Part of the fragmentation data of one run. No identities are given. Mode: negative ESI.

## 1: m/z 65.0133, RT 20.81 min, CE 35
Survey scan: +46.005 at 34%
65.0133/100
64.0055/2
64.9691/1

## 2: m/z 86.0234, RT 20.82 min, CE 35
86.0235/100
69.0857/6
69.0837/6
71.9526/5

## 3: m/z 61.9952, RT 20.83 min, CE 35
61.9872/100
61.9953/54
60.9920/1

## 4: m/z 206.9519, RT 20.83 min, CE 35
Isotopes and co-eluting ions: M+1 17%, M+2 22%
206.9520/100
132.9833/7
74.9926/1

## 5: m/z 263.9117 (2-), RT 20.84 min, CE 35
224.9425/100
237.9322/88
250.9226/87
215.9372/75
259.9268/45
225.4433/41
263.9118/41
238.4331/38
228.9272/37
251.4228/37
250.9102/30
229.4275/21
246.9384/21
202.9471/21

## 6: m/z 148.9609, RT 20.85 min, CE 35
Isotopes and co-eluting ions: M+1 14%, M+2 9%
148.9610/100
74.9926/56
75.9935/2
106.0400/2

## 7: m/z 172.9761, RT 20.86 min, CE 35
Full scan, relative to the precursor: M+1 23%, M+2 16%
132.9834/100
172.9762/85
74.9926/46
154.9590/20
90.9702/14
132.0558/11
146.0350/9
65.0133/9
154.9470/8
91.0290/6
119.0238/5
106.0398/4
146.0715/3
131.0354/3

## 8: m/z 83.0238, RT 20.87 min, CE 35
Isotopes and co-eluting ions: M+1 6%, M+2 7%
83.0239/100
65.0134/2
56.0004/1

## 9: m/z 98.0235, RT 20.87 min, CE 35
98.0236/100
80.0131/3
70.0287/2
66.0087/2
61.0051/2
66.0113/2
76.9113/2
51.9583/2

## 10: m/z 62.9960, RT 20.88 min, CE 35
62.9962/100
60.9919/1

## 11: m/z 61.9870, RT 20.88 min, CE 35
61.9872/100
61.9953/56
60.9919/1

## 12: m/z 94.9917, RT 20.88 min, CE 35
76.9688/100
94.9918/43

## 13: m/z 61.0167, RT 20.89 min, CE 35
60.9919/100

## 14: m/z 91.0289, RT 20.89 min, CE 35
91.0290/100
74.9896/45
50.0025/20
64.0181/3
78.9359/3
63.9493/2
59.9662/2
65.0132/2

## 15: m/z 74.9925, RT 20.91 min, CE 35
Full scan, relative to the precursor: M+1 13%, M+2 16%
74.9926/100

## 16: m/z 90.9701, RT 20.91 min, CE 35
90.9702/100
74.9896/12
50.0024/3
59.9661/1
75.9610/1
76.9285/1
78.0257/1
80.9995/1

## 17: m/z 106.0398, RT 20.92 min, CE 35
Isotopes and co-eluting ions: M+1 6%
106.0399/100
65.0133/15
64.0181/11
79.0291/1
102.9220/1

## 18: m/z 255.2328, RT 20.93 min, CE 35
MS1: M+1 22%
255.2330/100
241.9229/5
228.9330/3
250.9395/3
207.9488/3
74.9926/2
241.9344/2
242.9222/2
215.9435/2
228.9441/1
229.9433/1
208.9480/1
242.9347/1
216.9536/1

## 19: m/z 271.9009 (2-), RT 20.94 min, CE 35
258.9105/100
245.9214/89
232.9317/59
212.0746/48
259.4113/26
267.9156/23
223.9263/22
236.9160/21
233.4322/20
271.8986/18
246.4213/16
258.9368/14
75.6081/11
435.9342/11

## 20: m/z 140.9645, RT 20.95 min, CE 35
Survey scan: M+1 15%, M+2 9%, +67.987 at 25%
74.9926/100
63.9613/4
99.0552/3

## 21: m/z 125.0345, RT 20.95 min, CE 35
125.0346/100
67.0290/51
65.9973/42
97.0396/31
58.0286/25
74.9824/24
84.0078/23
82.0286/21
74.9608/20
69.0334/19
98.0234/18
83.0581/17
59.0406/16

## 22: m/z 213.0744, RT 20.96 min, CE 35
213.0782/100
64.9691/20
149.1157/12
63.9613/9
147.1001/7
142.0043/5
141.0007/4
93.0528/3
92.0494/3
157.0154/3
136.0429/2
137.0464/2
65.9685/1
156.0117/1

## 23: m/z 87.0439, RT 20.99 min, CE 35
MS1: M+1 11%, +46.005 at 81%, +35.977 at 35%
87.0440/100
82.5043/4
66.1221/4
61.1168/3
61.6853/3

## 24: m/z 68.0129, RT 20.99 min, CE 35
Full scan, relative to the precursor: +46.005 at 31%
68.0130/100
50.0024/34
65.9974/3

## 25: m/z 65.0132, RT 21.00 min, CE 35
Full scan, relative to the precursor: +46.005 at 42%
65.0133/100
64.0055/3

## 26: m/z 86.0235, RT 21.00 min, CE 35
86.0235/100
71.9209/4
59.0894/4

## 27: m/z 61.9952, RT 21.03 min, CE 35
61.9872/100
61.9953/56
60.9920/1

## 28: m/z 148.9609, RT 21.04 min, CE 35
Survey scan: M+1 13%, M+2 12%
148.9610/100
74.9926/58
106.0400/2
75.9935/1
90.9701/1

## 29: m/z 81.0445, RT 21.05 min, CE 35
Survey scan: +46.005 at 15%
81.0446/100
65.0133/15
64.0181/6

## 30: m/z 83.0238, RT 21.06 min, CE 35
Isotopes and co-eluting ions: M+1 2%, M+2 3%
83.0239/100
65.0134/2
65.9974/1

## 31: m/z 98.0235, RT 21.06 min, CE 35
98.0236/100
70.0287/4
66.0086/4
82.0565/2
71.9218/2
75.0706/2

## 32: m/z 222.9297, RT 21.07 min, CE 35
222.9297/100
156.9424/6
148.9609/4
209.9469/3
209.4478/2
196.0622/2
196.4573/1
218.4531/1
196.9458/1
166.0631/1
209.9363/1
200.4490/1
159.2922/1
181.0512/1

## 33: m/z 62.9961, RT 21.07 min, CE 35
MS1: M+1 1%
62.9962/100

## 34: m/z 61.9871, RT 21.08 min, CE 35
61.9872/100
61.9953/58
60.9919/1

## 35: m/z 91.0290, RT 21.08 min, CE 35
91.0290/100
74.9896/67
50.0024/25
59.9660/6
65.0133/3

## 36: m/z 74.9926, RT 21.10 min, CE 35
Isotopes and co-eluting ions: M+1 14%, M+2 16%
74.9926/100

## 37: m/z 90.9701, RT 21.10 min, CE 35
90.9702/100
74.9896/12
50.0024/7
64.0180/2
59.9661/1
63.9248/1

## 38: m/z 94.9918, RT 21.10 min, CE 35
76.9689/100
94.9918/44

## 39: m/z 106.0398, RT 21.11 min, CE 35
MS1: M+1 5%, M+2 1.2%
106.0400/100
65.0133/13
64.0181/12
79.0290/1

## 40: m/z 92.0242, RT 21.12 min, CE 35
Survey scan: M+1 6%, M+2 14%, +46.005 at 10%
65.0133/100
92.0242/60
50.0024/5

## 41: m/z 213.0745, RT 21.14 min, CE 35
213.0781/100
64.9691/20
149.1156/12
63.9613/10
147.1000/7
142.0043/5
93.0527/4
141.0007/4
136.0429/3
92.0494/3
157.0155/2
148.1123/1
65.9685/1
156.0117/1

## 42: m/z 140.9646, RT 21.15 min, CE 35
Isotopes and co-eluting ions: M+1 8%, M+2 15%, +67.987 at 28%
74.9926/100
63.9613/4

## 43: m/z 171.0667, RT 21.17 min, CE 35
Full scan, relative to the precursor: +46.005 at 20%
132.9834/100
74.9926/52
154.9590/21
90.9702/14
132.0558/14
146.0351/10
154.9473/7
65.0133/6
119.0240/5
91.0290/5
106.0399/4
146.0715/4
67.0290/3
133.9843/3

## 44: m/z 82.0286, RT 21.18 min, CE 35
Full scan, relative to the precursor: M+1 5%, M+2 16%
82.0286/100
65.9973/8
64.0180/6
66.0086/3
55.0178/1

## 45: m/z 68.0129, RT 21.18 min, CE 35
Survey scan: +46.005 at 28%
68.0130/100
50.0024/34
65.9974/3

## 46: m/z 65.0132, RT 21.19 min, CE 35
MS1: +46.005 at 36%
65.0133/100
64.0055/2

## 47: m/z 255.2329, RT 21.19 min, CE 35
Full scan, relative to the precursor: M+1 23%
255.2331/100
241.9230/4
74.9927/3
207.9485/3
250.9398/3
241.9346/2
228.9332/2
221.2434/2
215.9435/2
237.9496/1
228.9441/1
242.9225/1
194.9587/1
251.9382/1

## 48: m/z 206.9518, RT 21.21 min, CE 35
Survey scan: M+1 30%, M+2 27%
206.9520/100
132.9833/6
74.9926/1
188.9410/1

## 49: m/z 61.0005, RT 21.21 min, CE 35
60.9919/100

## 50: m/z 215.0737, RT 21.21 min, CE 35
215.0738/100
66.9649/21
148.9610/13
149.1156/13
65.9571/11
147.1000/8
143.9999/5
174.9405/4
142.9964/4
144.0079/4
93.0527/3
92.0494/3
138.0387/3
132.9834/3

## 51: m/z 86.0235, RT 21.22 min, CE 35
86.0236/100
59.0126/4
57.4276/4
62.9329/3
51.2786/3

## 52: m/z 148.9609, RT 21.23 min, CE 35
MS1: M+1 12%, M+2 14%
148.9610/100
74.9926/57
106.0399/2
75.9935/1

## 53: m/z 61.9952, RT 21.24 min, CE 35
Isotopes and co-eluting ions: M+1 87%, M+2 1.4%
61.9872/100
61.9953/54
60.9919/1

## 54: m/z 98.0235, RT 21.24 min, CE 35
98.0236/100
70.0287/4
66.0085/3
96.0076/2
95.1296/2

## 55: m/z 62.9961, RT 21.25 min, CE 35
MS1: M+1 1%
62.9962/100
60.9919/1

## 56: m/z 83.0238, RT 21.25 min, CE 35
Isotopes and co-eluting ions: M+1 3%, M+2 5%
83.0239/100
65.0133/1
65.9973/1

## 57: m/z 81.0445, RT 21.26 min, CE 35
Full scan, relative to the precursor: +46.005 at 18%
81.0446/100
65.0133/17
64.0180/4
61.0569/1
62.0038/1

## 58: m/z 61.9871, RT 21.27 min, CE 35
61.9872/100
61.9953/61
60.9919/1

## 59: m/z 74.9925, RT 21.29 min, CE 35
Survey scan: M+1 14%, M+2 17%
74.9926/100

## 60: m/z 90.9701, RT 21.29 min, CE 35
90.9702/100
74.9896/13
50.0025/4
64.0181/1
65.9490/1
72.0832/1
77.0660/1

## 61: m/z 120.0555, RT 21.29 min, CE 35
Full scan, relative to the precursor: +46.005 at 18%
120.0557/100
94.9918/6
65.0134/4
79.0289/3
93.0083/2
65.9973/2
105.0321/2
61.9871/1
77.0132/1
104.8910/1
104.8666/1
73.9658/1

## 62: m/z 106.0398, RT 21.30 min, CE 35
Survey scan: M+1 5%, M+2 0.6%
106.0400/100
65.0133/15
64.0181/11
96.9105/1
72.9974/1
70.0266/1
73.0607/1
55.0556/1
69.9894/1

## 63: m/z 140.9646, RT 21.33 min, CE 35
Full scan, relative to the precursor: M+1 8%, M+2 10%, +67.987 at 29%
74.9926/100
63.9612/6
99.0553/2
75.9934/2

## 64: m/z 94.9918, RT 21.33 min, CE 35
76.9689/100
94.9919/43

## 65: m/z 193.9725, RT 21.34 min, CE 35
193.9726/100
191.9750/3
104.9306/2
167.0355/1
71.9931/1
72.0823/1
71.9958/1
69.0888/1
61.9870/1
114.9144/1
63.9174/1

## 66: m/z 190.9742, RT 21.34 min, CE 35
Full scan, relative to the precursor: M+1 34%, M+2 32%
190.9744/100
164.9388/4
90.9702/1
132.9834/1
150.9587/1
134.9809/1

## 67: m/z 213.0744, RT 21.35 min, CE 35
213.0781/100
64.9691/20
149.1156/12
63.9613/10
147.1000/7
142.0043/5
141.0006/3
93.0527/3
92.0494/3
136.0428/2
157.0153/2
137.0465/2
156.0117/2
65.9685/1

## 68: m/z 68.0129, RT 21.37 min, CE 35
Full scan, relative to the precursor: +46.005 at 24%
68.0130/100
50.0024/36
65.9974/2

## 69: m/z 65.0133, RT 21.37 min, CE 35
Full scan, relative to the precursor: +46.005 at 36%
65.0133/100
64.0055/2

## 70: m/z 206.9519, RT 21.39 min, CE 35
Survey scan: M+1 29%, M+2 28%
206.9520/100
132.9833/7
74.9926/1

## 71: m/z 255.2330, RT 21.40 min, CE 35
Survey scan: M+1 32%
255.2330/100
241.9226/4
241.9341/3
74.9927/3
228.9330/3
207.9482/2
250.9398/2
228.9445/2
215.9438/2
237.9500/1
242.9217/1
251.9378/1
215.9548/1
242.9340/1

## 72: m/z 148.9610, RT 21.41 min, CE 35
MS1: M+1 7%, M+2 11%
148.9610/100
74.9926/57
106.0398/3
90.9701/1

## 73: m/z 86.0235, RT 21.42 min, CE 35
86.0236/100
68.0129/4
66.0973/3
54.0168/3

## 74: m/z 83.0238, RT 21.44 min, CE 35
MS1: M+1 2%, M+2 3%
83.0239/100
65.0133/3
65.9974/1
56.0004/1
68.0004/1

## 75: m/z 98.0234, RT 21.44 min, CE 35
98.0236/100
80.0242/3
70.0287/3
66.0086/2
75.0864/2

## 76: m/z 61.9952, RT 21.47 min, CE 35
61.9872/100
61.9953/57
60.9920/1

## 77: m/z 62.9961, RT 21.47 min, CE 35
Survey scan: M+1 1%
62.9962/100
60.9919/1

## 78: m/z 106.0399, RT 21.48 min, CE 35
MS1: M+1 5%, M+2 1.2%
106.0399/100
65.0133/15
64.0181/11
79.0289/1

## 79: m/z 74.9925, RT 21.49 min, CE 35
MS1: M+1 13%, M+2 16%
74.9926/100

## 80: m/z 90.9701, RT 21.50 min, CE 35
90.9702/100
74.9896/11
50.0024/6
59.9661/1
64.0181/1

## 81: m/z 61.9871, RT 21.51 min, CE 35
61.9872/100
61.9953/58
60.9920/1

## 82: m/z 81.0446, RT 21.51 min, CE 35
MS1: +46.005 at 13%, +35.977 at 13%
81.0446/100
65.0133/14
64.0180/5
72.0555/1

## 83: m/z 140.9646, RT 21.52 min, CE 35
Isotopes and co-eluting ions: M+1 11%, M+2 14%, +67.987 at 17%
74.9926/100
63.9613/5
99.0553/3
75.9934/2

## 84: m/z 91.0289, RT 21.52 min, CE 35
91.0290/100
74.9896/40
50.0024/20
64.0181/3
64.0057/3
59.9660/3
75.9137/3
80.0839/2
63.9300/2

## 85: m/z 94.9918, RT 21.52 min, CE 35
76.9689/100
94.9918/44
68.0130/2

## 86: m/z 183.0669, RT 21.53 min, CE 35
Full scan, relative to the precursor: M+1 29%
183.0669/100
156.0559/74
143.0480/42
76.9902/39
74.9926/33
142.9621/20
141.0008/16
65.0133/13
89.0132/13
157.0509/13
130.0404/12
129.0445/12
68.9068/10
65.9046/10

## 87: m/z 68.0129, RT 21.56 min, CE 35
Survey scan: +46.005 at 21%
68.0130/100
50.0024/35
65.9974/3

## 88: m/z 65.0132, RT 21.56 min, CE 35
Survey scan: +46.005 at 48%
65.0133/100
64.0055/2

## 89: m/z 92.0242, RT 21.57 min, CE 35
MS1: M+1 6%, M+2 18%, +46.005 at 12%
65.0133/100
92.0242/56
50.0024/5
51.0059/2

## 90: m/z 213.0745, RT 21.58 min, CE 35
213.0781/100
64.9691/20
149.1156/11
63.9613/11
147.1000/7
142.0043/5
141.0007/4
93.0527/3
92.0494/3
136.0429/2
157.0152/2
156.0115/2
137.0465/2
65.9685/1

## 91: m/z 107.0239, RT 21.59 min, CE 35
65.0134/100
65.9974/6
66.0086/6
64.0055/2

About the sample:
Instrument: Q Exactive
Preparation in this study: Particulate cells on PVDF filters extracted by mechanical and chemical disruption; ZIC-pHILIC column, polarity switching, Q Exactive HF-X Orbitrap, DDA, 60,000 resolution, m/z 60-900.
Run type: standard
Material: standard mix of compounds in water
Method: HILIC negative mode DDA
Sample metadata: chromatography: HILIC; SeQuant ZIC- pHILIC (150 x 2.1mm,5um); sample source: Standards
Study: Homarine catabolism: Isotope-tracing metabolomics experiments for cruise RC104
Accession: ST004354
